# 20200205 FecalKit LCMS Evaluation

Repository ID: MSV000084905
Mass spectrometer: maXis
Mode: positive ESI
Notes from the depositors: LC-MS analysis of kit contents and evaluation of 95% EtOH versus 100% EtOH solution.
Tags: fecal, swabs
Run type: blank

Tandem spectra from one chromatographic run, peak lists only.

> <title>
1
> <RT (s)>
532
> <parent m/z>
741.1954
Mass | intensity
147.0420 | 36
149.0214 | 33
207.0143 | 53
222.0687 | 28
225.0256 | 28
266.9840 | 29
299.0508 | 100
300.0522 | 54
356.0624 | 36
429.0779 | 41
503.1007 | 89
504.1033 | 51
505.1028 | 37
739.3719 | 27
$$$$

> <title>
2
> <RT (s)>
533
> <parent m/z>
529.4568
Mass | intensity
80.9164 | 24
113.0426 | 18
181.0654 | 11
190.8795 | 15
239.1104 | 11
267.1103 | 9
295.1639 | 10
446.7102 | 10
492.9451 | 10
527.1804 | 9
527.2156 | 10
527.3077 | 17
527.4182 | 15
529.4554 | 100
$$$$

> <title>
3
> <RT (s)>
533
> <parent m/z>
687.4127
Mass | intensity
82.9834 | 5
136.9839 | 7
152.9778 | 5
183.1176 | 5
311.1664 | 5
321.1663 | 6
329.1501 | 7
385.1451 | 7
407.2843 | 11
408.2853 | 6
685.3596 | 9
685.4317 | 22
685.5770 | 6
687.4161 | 100
$$$$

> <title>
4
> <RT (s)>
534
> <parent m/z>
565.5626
Mass | intensity
80.9163 | 30
179.0601 | 21
181.0685 | 24
209.0601 | 20
281.2884 | 26
282.2648 | 69
283.2678 | 21
299.2964 | 13
309.3105 | 21
310.2967 | 100
311.3069 | 16
509.2539 | 18
563.3090 | 15
565.5687 | 50
$$$$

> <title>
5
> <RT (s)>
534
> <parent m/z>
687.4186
Mass | intensity
136.9836 | 5
184.1106 | 4
184.8677 | 4
323.1375 | 5
346.2116 | 4
407.2937 | 7
529.4483 | 6
581.2661 | 4
684.3262 | 5
685.3364 | 5
685.4293 | 15
685.5942 | 7
685.6333 | 4
687.4167 | 100
$$$$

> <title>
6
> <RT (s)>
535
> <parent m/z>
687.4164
Mass | intensity
123.0584 | 5
170.9930 | 7
253.1234 | 6
266.9866 | 6
280.1126 | 6
311.2095 | 5
407.2965 | 16
451.2146 | 5
684.4171 | 9
684.5516 | 6
685.3576 | 16
685.4379 | 20
685.5511 | 6
687.4238 | 100
$$$$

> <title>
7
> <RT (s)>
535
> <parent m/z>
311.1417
Mass | intensity
81.0012 | 37
111.0518 | 64
123.0150 | 49
137.0324 | 32
138.0396 | 53
187.0171 | 33
187.1284 | 32
193.0637 | 90
242.8308 | 40
251.1067 | 40
293.2728 | 79
309.1160 | 100
309.1541 | 75
309.2627 | 33
$$$$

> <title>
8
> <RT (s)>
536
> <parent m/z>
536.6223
Mass | intensity
80.9159 | 45
84.9973 | 29
124.0529 | 31
162.9482 | 29
206.8729 | 42
284.3179 | 100
285.3296 | 38
293.1615 | 73
302.8240 | 31
313.1294 | 29
367.1324 | 30
389.2373 | 35
494.5685 | 31
534.3597 | 34
$$$$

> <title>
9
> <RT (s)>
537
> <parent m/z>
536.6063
Mass | intensity
137.0487 | 2
207.1952 | 2
221.0653 | 2
228.9648 | 2
231.1058 | 2
239.1098 | 2
284.3141 | 3
297.1155 | 3
337.1262 | 2
355.0603 | 2
371.1583 | 4
533.4357 | 2
534.3420 | 2
536.6110 | 100
$$$$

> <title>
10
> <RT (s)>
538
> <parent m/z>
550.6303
Mass | intensity
87.0268 | 1
123.0094 | 1
145.0755 | 1
211.0786 | 1
215.0233 | 2
223.1183 | 1
235.1194 | 1
243.9261 | 1
282.3066 | 1
298.3364 | 10
299.3429 | 2
488.4224 | 2
547.3733 | 2
550.6258 | 100
$$$$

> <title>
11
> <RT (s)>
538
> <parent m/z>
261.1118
Mass | intensity
105.0177 | 98
111.0143 | 81
123.0532 | 70
127.0513 | 57
160.9999 | 89
173.0415 | 60
176.0208 | 100
179.0420 | 83
190.8600 | 87
192.0072 | 62
214.1950 | 83
218.9787 | 91
219.1198 | 70
243.0649 | 94
$$$$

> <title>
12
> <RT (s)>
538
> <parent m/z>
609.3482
Mass | intensity
109.0719 | 45
112.0552 | 51
123.0207 | 49
163.0978 | 53
179.0931 | 43
184.8674 | 60
197.0580 | 47
211.0728 | 100
227.1943 | 51
263.1591 | 55
300.1199 | 46
385.2091 | 51
606.2712 | 67
607.3333 | 59
$$$$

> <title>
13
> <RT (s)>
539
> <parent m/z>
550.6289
Mass | intensity
80.9168 | 2
214.0011 | 1
216.9053 | 1
236.1502 | 1
269.1253 | 1
270.9767 | 1
285.0943 | 1
298.3391 | 7
299.3433 | 3
383.2058 | 1
384.7444 | 1
493.2827 | 1
547.3449 | 1
550.6292 | 100
$$$$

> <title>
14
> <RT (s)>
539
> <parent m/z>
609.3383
Mass | intensity
276.8015 | 6
281.1500 | 7
284.7971 | 8
307.1129 | 6
307.1755 | 7
367.1618 | 10
453.2226 | 8
491.4248 | 6
500.4901 | 6
551.1625 | 6
606.3923 | 6
607.3318 | 17
607.4064 | 15
609.3386 | 100
$$$$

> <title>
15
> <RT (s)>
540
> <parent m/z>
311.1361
Mass | intensity
95.0560 | 26
171.0788 | 19
179.0500 | 18
211.0756 | 20
240.2197 | 21
251.1121 | 21
253.0862 | 30
265.1399 | 19
268.2835 | 20
275.2605 | 27
293.2655 | 19
309.1150 | 35
309.1545 | 50
311.1385 | 100
$$$$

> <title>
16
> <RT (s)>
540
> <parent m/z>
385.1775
Mass | intensity
79.9905 | 9
117.9444 | 11
123.0172 | 22
176.0920 | 9
177.0644 | 14
219.0839 | 10
255.1095 | 17
285.0085 | 12
323.1338 | 16
365.2554 | 11
383.1620 | 19
383.1909 | 21
383.2667 | 9
385.1777 | 100
$$$$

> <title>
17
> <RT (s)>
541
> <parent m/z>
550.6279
Mass | intensity
104.9649 | 1
187.0809 | 1
215.0286 | 1
223.0794 | 1
281.1402 | 1
296.3200 | 2
298.3349 | 14
299.3407 | 2
489.4341 | 1
515.2210 | 1
515.4233 | 1
533.4587 | 1
548.6135 | 1
550.6277 | 100
$$$$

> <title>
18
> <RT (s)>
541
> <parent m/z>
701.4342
Mass | intensity
152.9768 | 9
171.0788 | 16
181.0586 | 10
189.0788 | 12
233.0378 | 12
265.0128 | 12
431.8212 | 10
445.1250 | 10
533.1988 | 14
673.3579 | 13
698.4830 | 10
699.4686 | 11
699.5717 | 20
701.4324 | 100
$$$$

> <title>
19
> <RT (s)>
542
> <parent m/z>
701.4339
Mass | intensity
163.1258 | 7
179.0852 | 11
180.0587 | 7
211.0770 | 9
223.0821 | 8
284.9956 | 11
359.0147 | 9
365.1985 | 9
371.0929 | 9
473.7023 | 7
525.3489 | 10
647.2857 | 8
698.3454 | 8
701.4344 | 100
$$$$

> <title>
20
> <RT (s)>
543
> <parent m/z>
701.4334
Mass | intensity
140.9883 | 4
168.0052 | 4
184.1570 | 5
237.0960 | 4
285.2340 | 5
307.1366 | 4
317.0755 | 5
363.2467 | 4
365.2051 | 4
371.1080 | 8
445.2376 | 6
473.1697 | 4
698.9733 | 5
701.4333 | 100
$$$$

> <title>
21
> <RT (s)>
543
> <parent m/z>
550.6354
Mass | intensity
99.0141 | 1
164.0580 | 1
166.0672 | 1
209.0630 | 1
211.0786 | 1
277.0389 | 1
282.3032 | 1
291.0519 | 1
298.3340 | 15
299.3358 | 3
324.1385 | 1
337.1106 | 1
382.1136 | 1
550.6277 | 100
$$$$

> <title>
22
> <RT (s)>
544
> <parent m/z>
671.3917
Mass | intensity
265.0807 | 9
295.1131 | 12
309.1589 | 11
311.2831 | 15
313.1579 | 11
355.1721 | 11
375.1160 | 9
399.1720 | 10
507.4082 | 15
542.1316 | 9
668.3379 | 9
669.3671 | 9
669.5220 | 36
671.3818 | 100
$$$$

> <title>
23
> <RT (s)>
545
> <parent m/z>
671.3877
Mass | intensity
80.9156 | 5
181.0657 | 5
249.0976 | 4
274.1135 | 5
295.1371 | 4
297.1208 | 5
325.1443 | 4
339.2144 | 6
529.8146 | 4
651.5213 | 4
669.3085 | 4
669.3900 | 5
669.5335 | 13
671.3845 | 100
$$$$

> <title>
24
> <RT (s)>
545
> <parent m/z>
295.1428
Mass | intensity
90.9468 | 35
123.0142 | 15
165.0733 | 11
178.9826 | 12
179.0479 | 28
190.8459 | 10
195.0824 | 10
200.9672 | 10
235.1161 | 19
275.1458 | 10
293.0839 | 12
293.1619 | 29
293.1905 | 19
295.1396 | 100
$$$$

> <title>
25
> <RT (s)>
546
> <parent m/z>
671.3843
Mass | intensity
109.0343 | 4
123.0136 | 4
285.8011 | 5
333.1636 | 3
342.7722 | 3
343.1559 | 5
347.1494 | 5
374.7411 | 4
463.2776 | 3
493.3503 | 4
547.2936 | 3
669.3588 | 7
669.5308 | 10
671.3829 | 100
$$$$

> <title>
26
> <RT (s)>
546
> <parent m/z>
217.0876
Mass | intensity
80.9165 | 32
90.9468 | 6
103.9820 | 5
111.0896 | 6
158.1373 | 8
201.1818 | 10
217.0886 | 100
$$$$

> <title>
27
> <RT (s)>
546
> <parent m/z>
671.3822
Mass | intensity
123.0177 | 7
181.0657 | 5
223.0738 | 6
339.2191 | 16
340.2203 | 6
395.2193 | 5
448.3435 | 4
463.3037 | 5
507.4169 | 10
508.4118 | 5
543.4388 | 4
669.3208 | 14
669.5271 | 17
671.3841 | 100
$$$$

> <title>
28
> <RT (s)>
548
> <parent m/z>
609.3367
Mass | intensity
80.9193 | 7
151.1264 | 7
195.0846 | 8
231.0854 | 6
265.0978 | 7
291.1087 | 6
303.8555 | 7
307.1562 | 8
323.1384 | 5
329.1460 | 6
346.7933 | 6
606.3886 | 7
607.3164 | 27
609.3406 | 100
$$$$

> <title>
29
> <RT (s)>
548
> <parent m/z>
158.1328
Mass | intensity
90.9467 | 18
102.0603 | 17
103.0660 | 5
114.9599 | 5
117.1436 | 6
158.1309 | 100
$$$$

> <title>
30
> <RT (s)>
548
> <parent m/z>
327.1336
Mass | intensity
90.9473 | 48
121.0750 | 19
137.0348 | 27
162.0771 | 20
165.0260 | 21
183.0435 | 30
197.0628 | 45
253.0891 | 36
255.1039 | 22
284.8011 | 23
325.1180 | 24
325.1519 | 63
325.2146 | 28
327.1336 | 100
$$$$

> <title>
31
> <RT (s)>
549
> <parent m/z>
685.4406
Mass | intensity
123.0188 | 13
136.9839 | 32
147.0938 | 13
221.1010 | 13
271.0106 | 13
283.0998 | 13
304.2076 | 15
325.8372 | 16
383.0285 | 13
385.1817 | 13
389.2729 | 22
683.3428 | 15
683.5493 | 18
685.4346 | 100
$$$$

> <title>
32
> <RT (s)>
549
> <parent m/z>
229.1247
Mass | intensity
88.0461 | 36
109.0717 | 31
123.0564 | 29
131.0330 | 44
148.0651 | 26
165.9476 | 29
174.1086 | 27
182.8757 | 28
184.1432 | 38
192.9874 | 34
193.1431 | 40
200.9577 | 56
212.2211 | 27
229.1214 | 100
$$$$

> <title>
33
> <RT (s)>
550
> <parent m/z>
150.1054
Mass | intensity
80.9149 | 5
82.9154 | 6
116.0349 | 7
121.8578 | 11
122.0710 | 17
150.1042 | 100
$$$$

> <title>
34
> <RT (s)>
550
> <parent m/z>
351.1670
Mass | intensity
124.9950 | 15
165.0285 | 15
181.0690 | 17
194.1753 | 12
211.0360 | 10
237.0937 | 19
245.0616 | 11
249.1601 | 10
291.1464 | 17
293.1243 | 14
349.1715 | 40
349.2273 | 18
349.2607 | 11
351.1680 | 100
$$$$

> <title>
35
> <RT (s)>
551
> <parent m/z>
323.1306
Mass | intensity
100.0817 | 32
134.0717 | 35
137.0301 | 35
177.0685 | 71
211.0807 | 39
224.0804 | 47
235.1150 | 35
237.0938 | 100
265.0866 | 34
293.1330 | 48
321.1191 | 93
321.1651 | 44
321.1958 | 82
321.2235 | 47
$$$$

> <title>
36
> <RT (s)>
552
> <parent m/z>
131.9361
Mass | intensity
86.0650 | 6
103.9285 | 10
121.9395 | 100
123.9360 | 3
130.1356 | 3
131.9369 | 95
$$$$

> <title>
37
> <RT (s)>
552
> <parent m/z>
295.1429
Mass | intensity
90.9473 | 46
123.0572 | 41
158.9431 | 51
179.0851 | 50
207.0864 | 35
219.1339 | 34
223.0827 | 53
226.2114 | 34
236.1104 | 47
237.0931 | 100
238.1006 | 36
248.1542 | 35
275.1123 | 42
293.1565 | 58
$$$$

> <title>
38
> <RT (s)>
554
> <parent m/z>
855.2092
Mass | intensity
169.0958 | 10
211.0765 | 13
218.1435 | 10
263.0920 | 12
284.9967 | 10
301.1196 | 13
351.1085 | 11
357.0633 | 12
365.2312 | 11
505.0980 | 16
566.3511 | 10
852.5030 | 17
853.4382 | 16
855.2144 | 100
$$$$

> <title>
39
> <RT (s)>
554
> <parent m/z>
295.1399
Mass | intensity
90.9489 | 15
123.0145 | 16
137.0294 | 6
179.0818 | 11
181.0628 | 10
191.0460 | 7
195.0811 | 16
207.0777 | 9
223.0748 | 12
235.1132 | 25
237.0927 | 22
293.1226 | 11
293.1617 | 14
295.1404 | 100
$$$$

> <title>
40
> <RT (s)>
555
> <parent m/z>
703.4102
Mass | intensity
124.0582 | 8
211.0750 | 8
249.1906 | 7
447.2645 | 8
645.3729 | 10
646.3950 | 9
671.3848 | 52
672.3878 | 23
673.3868 | 11
701.3828 | 8
701.4161 | 9
701.4598 | 10
701.5591 | 12
703.4146 | 100
$$$$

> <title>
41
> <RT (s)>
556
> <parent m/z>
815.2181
Mass | intensity
183.0526 | 19
207.0135 | 16
221.0658 | 20
225.0281 | 24
253.1191 | 16
281.0380 | 37
283.0421 | 23
284.9908 | 19
355.0597 | 100
356.0620 | 31
357.0577 | 20
429.0829 | 20
430.0874 | 23
813.6401 | 17
$$$$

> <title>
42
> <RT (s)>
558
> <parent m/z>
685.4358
Mass | intensity
80.9196 | 7
207.0809 | 12
211.0658 | 7
221.0200 | 9
221.0990 | 7
249.0933 | 7
367.1677 | 10
381.1717 | 9
399.1906 | 7
407.2057 | 14
407.2957 | 14
683.3272 | 12
683.6350 | 8
685.4387 | 100
$$$$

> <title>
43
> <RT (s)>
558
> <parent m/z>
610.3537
Mass | intensity
169.0280 | 52
207.0835 | 100
217.9053 | 55
253.0897 | 98
255.1114 | 67
295.0980 | 56
322.9568 | 55
349.1176 | 54
394.2143 | 57
517.2338 | 83
594.5425 | 57
607.3087 | 78
607.4332 | 54
607.4580 | 53
$$$$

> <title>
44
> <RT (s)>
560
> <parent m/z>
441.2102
Mass | intensity
80.9180 | 16
123.0153 | 18
197.0635 | 24
209.0568 | 19
223.0793 | 24
274.8669 | 18
313.1497 | 19
323.1311 | 15
381.2171 | 22
411.1723 | 16
422.2596 | 16
439.1839 | 52
439.2243 | 100
441.2047 | 89
$$$$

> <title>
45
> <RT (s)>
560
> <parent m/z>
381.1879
Mass | intensity
80.9156 | 16
83.0335 | 17
183.0398 | 25
193.0671 | 20
209.0602 | 15
223.0888 | 17
289.1402 | 14
307.1320 | 20
315.1761 | 16
324.1385 | 21
338.3271 | 16
379.1670 | 44
379.2383 | 34
381.1841 | 100
$$$$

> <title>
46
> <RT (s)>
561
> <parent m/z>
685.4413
Mass | intensity
136.9843 | 10
147.1008 | 9
193.0660 | 9
253.0968 | 10
309.1121 | 12
315.1831 | 10
407.3007 | 17
499.2448 | 9
634.6746 | 8
683.2397 | 8
683.3185 | 10
683.3743 | 19
683.5554 | 16
685.4444 | 100
$$$$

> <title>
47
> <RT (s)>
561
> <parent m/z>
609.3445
Mass | intensity
124.0188 | 5
181.0649 | 7
226.0067 | 4
227.0756 | 6
233.1013 | 4
272.0810 | 4
361.2773 | 4
378.1363 | 4
551.2769 | 4
576.2843 | 4
606.3480 | 4
607.3164 | 9
607.5226 | 6
609.3392 | 100
$$$$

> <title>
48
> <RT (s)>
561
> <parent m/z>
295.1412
Mass | intensity
83.0530 | 9
90.9457 | 21
143.0801 | 9
177.0732 | 11
181.0475 | 10
205.1342 | 14
226.9365 | 16
236.1161 | 10
237.0956 | 17
249.1017 | 9
293.1273 | 14
293.1598 | 23
293.1948 | 10
295.1379 | 100
$$$$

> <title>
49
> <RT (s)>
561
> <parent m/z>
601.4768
Mass | intensity
97.0343 | 14
162.9514 | 18
178.9810 | 31
180.9697 | 18
192.0170 | 12
223.0748 | 14
243.9312 | 13
251.0798 | 13
265.0852 | 16
300.1046 | 13
362.9153 | 14
599.2745 | 14
599.3107 | 23
601.4853 | 100
$$$$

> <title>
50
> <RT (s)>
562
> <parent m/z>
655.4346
Mass | intensity
137.0311 | 18
171.0970 | 24
237.0947 | 25
295.1291 | 18
337.1511 | 19
445.2670 | 48
446.2746 | 33
460.2891 | 61
461.2878 | 27
652.2934 | 22
653.2786 | 21
653.3018 | 21
653.4316 | 24
655.4279 | 100
$$$$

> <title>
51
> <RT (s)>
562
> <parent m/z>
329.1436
Mass | intensity
95.0557 | 6
97.0372 | 5
137.0317 | 17
183.0419 | 10
197.0663 | 10
205.0589 | 6
255.1028 | 18
283.2765 | 6
294.2107 | 10
312.0121 | 6
327.0979 | 11
327.1315 | 32
327.1754 | 17
329.1465 | 100
$$$$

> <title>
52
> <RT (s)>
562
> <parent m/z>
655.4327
Mass | intensity
163.0860 | 10
195.0845 | 16
311.1341 | 10
325.2068 | 14
337.1545 | 14
367.1654 | 11
445.2619 | 31
446.2685 | 15
460.2890 | 35
461.2860 | 13
653.0314 | 10
653.3184 | 16
653.3911 | 16
655.4357 | 100
$$$$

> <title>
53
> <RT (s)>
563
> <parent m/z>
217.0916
Mass | intensity
80.9140 | 74
90.9478 | 100
133.9051 | 16
$$$$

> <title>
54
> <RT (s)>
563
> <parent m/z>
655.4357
Mass | intensity
165.0942 | 3
194.0629 | 3
224.0796 | 3
355.1612 | 4
417.2273 | 7
431.1848 | 5
445.2662 | 26
446.2650 | 12
460.2904 | 33
461.2892 | 7
653.3071 | 8
653.3447 | 8
653.4401 | 4
655.4359 | 100
$$$$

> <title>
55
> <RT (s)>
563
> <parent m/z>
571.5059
Mass | intensity
151.0506 | 11
181.0631 | 27
211.0797 | 16
223.0771 | 17
251.1129 | 16
253.0499 | 12
273.0557 | 10
300.0761 | 11
327.1713 | 14
405.1300 | 11
406.1371 | 10
569.2864 | 39
569.4869 | 12
571.5031 | 100
$$$$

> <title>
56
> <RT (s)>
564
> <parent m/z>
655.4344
Mass | intensity
237.0912 | 2
295.1318 | 2
399.1599 | 3
417.2342 | 6
418.8319 | 2
443.2982 | 3
445.2653 | 37
446.2723 | 10
460.2912 | 18
461.2972 | 10
653.2847 | 4
653.3386 | 3
653.3928 | 2
655.4330 | 100
$$$$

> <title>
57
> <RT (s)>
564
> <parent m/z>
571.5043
Mass | intensity
80.9163 | 11
123.0155 | 14
170.9494 | 10
221.0929 | 13
237.1016 | 14
254.9215 | 10
273.0991 | 11
295.0966 | 11
299.1287 | 11
329.1419 | 9
412.0433 | 11
467.1884 | 10
569.2800 | 21
571.5024 | 100
$$$$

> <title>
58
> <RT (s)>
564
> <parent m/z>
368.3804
Mass | intensity
82.9120 | 10
137.0340 | 25
183.0419 | 18
193.0663 | 23
195.0806 | 18
211.0715 | 16
223.0722 | 9
237.0895 | 18
279.1737 | 12
293.1272 | 10
309.1247 | 12
311.1298 | 12
331.1068 | 13
368.3814 | 100
$$$$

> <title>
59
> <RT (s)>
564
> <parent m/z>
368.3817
Mass | intensity
80.9172 | 16
82.9130 | 8
123.0143 | 21
124.0174 | 8
135.0529 | 7
137.0316 | 10
180.0456 | 7
183.0381 | 8
209.0612 | 7
237.0954 | 29
253.0532 | 8
253.0888 | 10
366.1874 | 13
368.3807 | 100
$$$$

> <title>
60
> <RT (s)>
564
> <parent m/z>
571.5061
Mass | intensity
137.0319 | 13
165.0741 | 20
181.0634 | 18
197.0610 | 12
233.0976 | 13
251.1160 | 15
281.0965 | 16
401.1809 | 13
409.2162 | 13
413.1716 | 13
485.4087 | 13
513.2592 | 14
569.3180 | 46
571.5096 | 100
$$$$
